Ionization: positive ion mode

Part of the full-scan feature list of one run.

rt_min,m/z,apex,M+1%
14.37,142.997,1.5e1,-
14.37,100.964,1.4e1,-
14.37,103.966,7.1e0,-
14.39,408.377,1.7e1,-
14.39,113.965,1.4e1,-
14.39,377.341,1.2e1,-
14.39,252.864,6.1e0,-
14.40,128.033,7.1e0,-
14.42,338.354,1.2e1,-
14.44,392.296,9.1e0,-
14.45,367.189,1.2e1,-
14.45,135.973,9.1e0,-
14.47,241.898,1.1e1,-
14.47,628.525,8.1e0,-
14.50,927.281,7.1e0,-
14.52,153.132,1.0e1,-
14.52,267.272,6.8e0,-
14.54,245.890,1.9e1,-
14.54,184.931,1.0e1,-
14.54,100.960,1.0e1,-
14.54,106.519,3.0e0,-
14.56,366.338,8.2e0,-
14.56,751.526,4.1e0,-
14.56,119.960,4.1e0,-
14.57,484.395,1.0e1,-
14.59,179.074,8.1e0,-
14.59,170.099,6.1e0,-
14.61,106.909,5.1e0,-
14.62,528.453,6.1e0,-
14.64,137.973,7.1e0,-
14.64,255.237,4.1e0,-
14.66,408.383,1.2e1,-
14.66,189.938,6.1e0,-
14.67,245.890,1.9e1,-
14.69,244.892,8.1e0,-
14.69,185.929,7.4e0,-
14.69,335.287,4.1e0,-
14.69,100.129,3.0e0,-
14.71,102.511,6.1e0,-
14.73,615.524,9.1e0,-
14.73,483.404,5.1e0,-
14.76,927.262,1.1e1,-
14.76,440.363,1.0e1,-
14.76,184.929,7.1e0,-
14.78,181.931,6.1e0,-
14.78,108.516,4.1e0,-
14.79,527.452,1.0e1,-
14.81,102.092,1.2e1,-
14.81,571.489,8.1e0,-
14.81,102.129,7.4e0,-
14.81,143.003,6.1e0,-
14.86,702.568,1.8e1,-
14.86,149.939,1.5e1,-
14.86,171.155,1.3e1,-
14.88,746.606,1.6e1,-
14.88,484.400,1.5e1,-
14.88,281.065,7.6e0,-
14.88,572.475,4.1e0,-
14.90,391.290,1.7e1,-
14.90,153.136,9.1e0,-
14.91,147.943,1.9e1,-
14.91,153.131,1.1e1,-
14.91,112.087,4.1e0,-
14.93,297.096,1.1e1,-
14.93,141.961,1.1e1,-
14.93,185.927,5.1e0,-
14.95,730.586,6.3e0,-
14.95,256.899,5.1e0,-
14.96,428.391,7.1e0,-
14.98,440.372,8.0e0,-
14.98,114.961,7.1e0,-
14.98,108.522,6.1e0,-
14.98,112.515,4.1e0,-
14.98,427.130,4.1e0,-
15.00,496.430,1.1e1,-
15.00,102.015,4.1e0,-
15.01,241.893,1.5e1,-
15.01,183.965,1.0e1,-
15.01,103.966,7.1e0,-
15.01,108.522,6.1e0,-
15.01,236.173,5.1e0,-
15.01,124.090,4.1e0,-
15.03,702.569,1.7e1,-
15.03,223.999,1.5e1,-
15.03,659.536,1.3e1,-
15.03,144.984,1.2e1,-
15.05,282.285,1.8e1,-
15.05,170.108,1.2e1,-
15.05,124.967,6.7e0,-
15.05,136.026,5.1e0,-
15.07,102.092,1.9e1,-
15.07,106.911,7.1e0,-
15.07,628.499,6.3e0,-
15.07,133.936,3.4e0,-
15.08,244.890,1.2e1,-
15.08,256.269,1.1e1,-
15.08,452.410,1.1e1,-
15.08,102.010,7.1e0,-
15.10,482.417,1.8e1,-
15.10,172.990,1.2e1,-
15.10,102.129,1.0e1,-
15.10,747.558,8.9e0,-
15.10,128.032,8.1e0,-
15.10,686.570,7.1e0,-
15.12,715.208,1.6e1,-
15.12,111.525,1.2e1,-
15.12,747.579,9.1e0,-
15.12,255.244,4.1e0,-
15.13,284.918,1.6e1,-
15.13,114.965,1.4e1,-
15.13,716.575,1.3e1,-
15.13,102.510,1.1e1,-
15.13,102.072,6.6e0,-
15.15,144.984,1.2e1,-
15.15,261.884,7.1e0,-
15.15,744.576,4.1e0,-
15.17,112.519,1.5e1,-
15.17,149.932,1.3e1,-
15.17,352.327,9.1e0,-
15.18,402.821,5.1e0,-
15.20,147.937,1.8e1,-
15.20,536.180,1.3e1,-
15.20,153.131,1.1e1,-
15.20,572.461,6.1e0,-
15.20,181.934,5.1e0,-
15.20,136.029,5.1e0,-
15.20,177.065,4.1e0,-
15.20,100.391,4.1e0,-
15.22,528.422,9.1e0,-
15.24,484.397,1.7e1,-
15.24,110.021,4.1e0,-
15.25,172.995,1.5e1,-
15.25,927.276,1.4e1,-
15.25,108.519,1.0e1,-
15.27,556.460,8.1e0,-
15.29,628.508,9.1e0,-
15.30,571.198,1.0e1,-
15.30,246.886,1.0e1,-
15.30,195.123,5.1e0,-
15.32,538.181,1.9e1,-
15.32,542.439,7.1e0,-
15.34,928.265,1.4e1,-
15.34,124.967,6.4e0,-
15.35,314.910,4.1e0,-
15.37,747.592,1.2e1,-
15.37,236.174,9.1e0,-
15.37,179.073,8.1e0,-
15.37,156.995,8.1e0,-
15.39,183.972,1.3e1,-
15.39,791.260,1.0e1,-
15.39,929.265,9.1e0,-
15.39,105.964,6.1e0,-
15.41,186.981,1.9e1,-
15.41,482.842,1.3e1,-
15.41,136.025,8.1e0,-
15.41,141.996,6.2e0,-
15.42,659.528,1.3e1,-
15.42,106.912,1.1e1,-
15.42,187.937,4.1e0,-
15.44,228.199,1.2e1,-
15.44,408.370,8.1e0,-
15.44,529.436,6.1e0,-
15.44,279.160,6.1e0,-
15.46,113.966,1.7e1,-
15.46,584.501,5.1e0,-
15.47,102.132,1.3e1,-
15.47,487.394,7.1e0,-
15.49,111.521,1.6e1,-
15.49,149.031,1.1e1,-
15.49,128.035,7.1e0,-
15.49,509.410,7.1e0,-
15.51,610.203,1.3e1,-
15.51,538.167,1.0e1,-
15.51,612.213,8.1e0,-
15.52,302.900,1.1e1,-
15.52,663.466,5.1e0,-
15.52,179.071,5.1e0,-
15.54,528.422,1.5e1,-
15.54,228.204,1.2e1,-
15.54,790.626,1.0e1,-
15.58,928.281,1.7e1,-
15.58,153.132,9.1e0,-
15.59,142.995,9.1e0,-
15.59,496.430,6.1e0,-
15.59,122.088,5.1e0,-
15.61,482.839,1.4e1,-
15.61,438.390,1.0e1,-
15.63,611.209,1.1e1,-
15.63,443.365,1.0e1,-
15.66,429.421,1.4e1,-
15.66,685.200,4.1e0,-
15.68,415.399,1.0e1,-
15.71,527.425,8.3e0,-
15.73,440.367,1.7e1,-
15.73,170.104,1.7e1,-
15.73,223.996,1.5e1,-
15.73,538.186,1.4e1,-
15.73,113.967,1.2e1,-
15.73,247.886,5.1e0,-
15.75,102.097,1.7e1,-
15.75,103.963,1.3e1,-
15.76,527.449,1.4e1,-
15.76,335.284,1.3e1,-
15.76,807.247,5.5e0,-
15.78,106.910,1.3e1,-
15.80,377.335,9.1e0,-
15.80,619.444,6.1e0,-
15.80,122.084,5.1e0,-
15.80,242.297,5.1e0,-
15.81,102.081,1.5e1,-
15.81,244.889,1.0e1,-
15.83,716.226,1.2e1,-
15.83,217.116,7.1e0,-
15.83,449.366,6.1e0,-
15.85,715.233,1.6e1,-
15.85,927.289,1.3e1,-
15.85,687.207,8.1e0,-
15.85,393.314,6.1e0,-
15.85,343.821,4.7e0,-
15.86,284.918,1.1e1,-
15.86,408.363,8.1e0,-
15.88,145.956,1.1e1,-
15.88,136.021,9.1e0,-
15.88,531.391,8.1e0,-
15.90,184.989,1.6e1,-
15.90,139.994,1.0e1,-
15.90,270.293,8.6e0,-
15.90,113.968,6.1e0,-
15.92,170.099,1.4e1,-
15.92,571.467,1.0e1,-
15.92,512.418,7.1e0,-
15.93,105.957,5.1e0,-
15.93,117.068,3.0e0,-
15.95,540.442,4.5e0,-
15.95,174.984,3.0e0,-
15.97,112.018,1.5e1,-
15.98,328.300,8.1e0,-
15.98,703.570,7.1e0,-
15.98,758.236,6.0e0,-
15.98,183.964,4.1e0,-
16.00,102.130,1.1e1,-
16.00,612.205,1.1e1,-
16.00,454.403,6.1e0,-
16.02,108.906,9.1e0,-
16.02,105.964,5.1e0,-
16.03,138.983,1.4e1,-
16.03,183.149,7.9e0,-
16.05,715.234,8.1e0,-
16.05,341.294,3.0e0,-
16.07,145.961,1.8e1,-
16.07,245.887,1.6e1,-
16.07,223.994,6.1e0,-
16.07,716.217,5.1e0,-
16.07,575.425,5.1e0,-
16.07,759.214,4.1e0,-
16.09,112.090,9.1e0,-
16.09,188.970,5.1e0,-
16.09,241.891,4.2e0,-
16.09,469.415,3.0e0,-
16.10,685.220,7.1e0,-
16.12,614.495,1.9e1,-
16.12,339.352,1.4e1,-
16.12,211.178,4.1e0,-
16.12,116.114,3.0e0,-
16.15,139.992,9.1e0,-
16.15,322.317,6.1e0,-
16.15,540.169,3.0e0,-
16.15,190.965,3.0e0,-
16.17,140.999,1.0e1,-
16.17,199.186,8.1e0,-
16.17,577.420,3.0e0,-
16.17,402.288,2.0e0,-
16.19,145.954,1.5e1,-
16.19,610.205,1.4e1,-
16.19,112.018,9.1e0,-
16.19,337.328,7.3e0,-
16.19,114.098,5.1e0,-
16.20,111.022,1.6e1,-
16.20,401.304,9.1e0,-
16.20,101.512,9.1e0,-
16.20,427.377,8.1e0,-
16.20,124.091,5.1e0,-
16.20,111.524,2.0e0,-
16.22,170.098,1.9e1,-
16.22,440.367,1.7e1,-
16.22,526.448,1.4e1,-
16.22,101.013,1.1e1,-
16.22,295.226,6.1e0,-
16.24,106.911,1.4e1,-
16.24,658.518,1.0e1,-
16.24,138.986,1.0e1,-
16.24,136.025,9.1e0,-
16.24,615.514,7.1e0,-
16.26,371.100,1.0e1,-
16.26,100.962,6.1e0,-
16.27,100.013,8.1e0,-
16.29,117.963,4.1e0,-
16.29,434.355,2.0e0,-
16.31,482.854,5.1e0,-
16.31,113.075,3.0e0,-
16.32,141.003,6.1e0,-
16.32,512.433,4.1e0,-
16.32,146.076,3.0e0,-
16.34,102.132,1.6e1,-
16.34,207.170,6.1e0,-
16.34,488.414,3.0e0,-
16.34,224.004,2.0e0,-
16.36,391.302,1.8e1,-
16.36,142.104,1.7e1,-
16.37,438.389,8.1e0,-
16.37,187.137,7.1e0,-
16.39,245.890,7.3e0,-
16.39,242.282,4.1e0,-
16.41,142.101,1.6e1,-
16.41,245.886,1.1e1,-
16.41,124.095,4.1e0,-
16.43,112.088,7.1e0,-
16.43,105.957,7.1e0,-
16.44,440.362,1.5e1,-
16.44,454.374,7.1e0,-
16.44,187.133,6.1e0,-
16.44,394.347,5.1e0,-
16.46,228.198,1.2e1,-
16.46,442.384,2.0e0,-
16.48,482.410,1.3e1,-
16.51,171.153,1.1e1,-
16.51,103.090,8.4e0,-
16.51,526.443,6.1e0,-
16.51,295.239,4.1e0,-
16.53,170.097,1.6e1,-
16.53,149.033,8.1e0,-
16.53,145.956,7.1e0,-
16.54,103.959,1.6e1,-
16.56,243.887,1.2e1,-
16.56,236.180,5.1e0,-
16.58,338.351,1.0e1,-
16.60,112.022,3.0e0,-
16.61,206.076,2.0e0,-
16.63,174.131,4.1e0,-
16.65,144.988,1.9e1,-
16.65,100.079,5.1e0,-
16.65,199.185,4.1e0,-
16.66,144.984,1.9e1,-
16.68,103.958,1.2e1,-
16.73,106.910,1.0e1,-
16.73,124.088,7.1e0,-
16.75,147.939,1.7e1,-
16.77,112.095,5.1e0,-
16.82,136.028,6.1e0,-
16.85,112.089,6.1e0,-
16.87,146.984,6.1e0,-
16.87,145.957,5.1e0,-
16.88,106.917,4.7e0,-
16.90,236.970,4.1e0,-
16.92,149.034,5.1e0,-
16.95,540.177,1.0e1,-
16.95,120.060,5.1e0,-
16.99,100.512,7.1e0,-
16.99,149.027,5.1e0,-
16.99,124.091,5.1e0,-
17.04,226.185,1.1e1,-
17.04,111.025,3.0e0,-
17.05,170.093,4.1e0,-
17.05,100.072,3.0e0,-
17.09,147.940,1.6e1,-
17.09,354.310,2.0e0,-
17.09,145.957,2.0e0,-
17.11,103.088,5.1e0,-
17.12,146.983,1.4e1,-
17.12,124.095,4.1e0,-
17.14,102.128,1.6e1,-
17.16,108.081,4.4e0,-
17.16,175.147,2.0e0,-
17.17,149.938,1.7e1,-
17.17,106.911,7.1e0,-
17.17,419.327,4.1e0,-
17.17,125.111,3.0e0,-
17.19,391.299,1.2e1,-
17.19,419.321,6.1e0,-
17.21,103.091,4.5e0,-
17.21,612.207,4.1e0,-
17.21,122.105,2.0e0,-
17.26,392.291,3.0e0,-
17.29,236.964,9.1e0,-
17.31,234.970,1.0e1,-
17.33,526.433,3.0e0,-
17.39,242.292,4.1e0,-
17.43,146.985,1.1e1,-
17.43,228.202,5.1e0,-
17.45,171.147,4.1e0,-
17.50,142.102,7.1e0,-
17.50,133.084,2.0e0,-
17.51,686.221,9.1e0,-
17.58,103.959,1.5e1,-
17.58,171.156,5.1e0,-
17.60,251.188,3.0e0,-
17.62,149.938,1.7e1,-
17.62,141.072,4.9e0,-
17.63,111.097,4.1e0,-
17.65,108.087,7.1e0,-
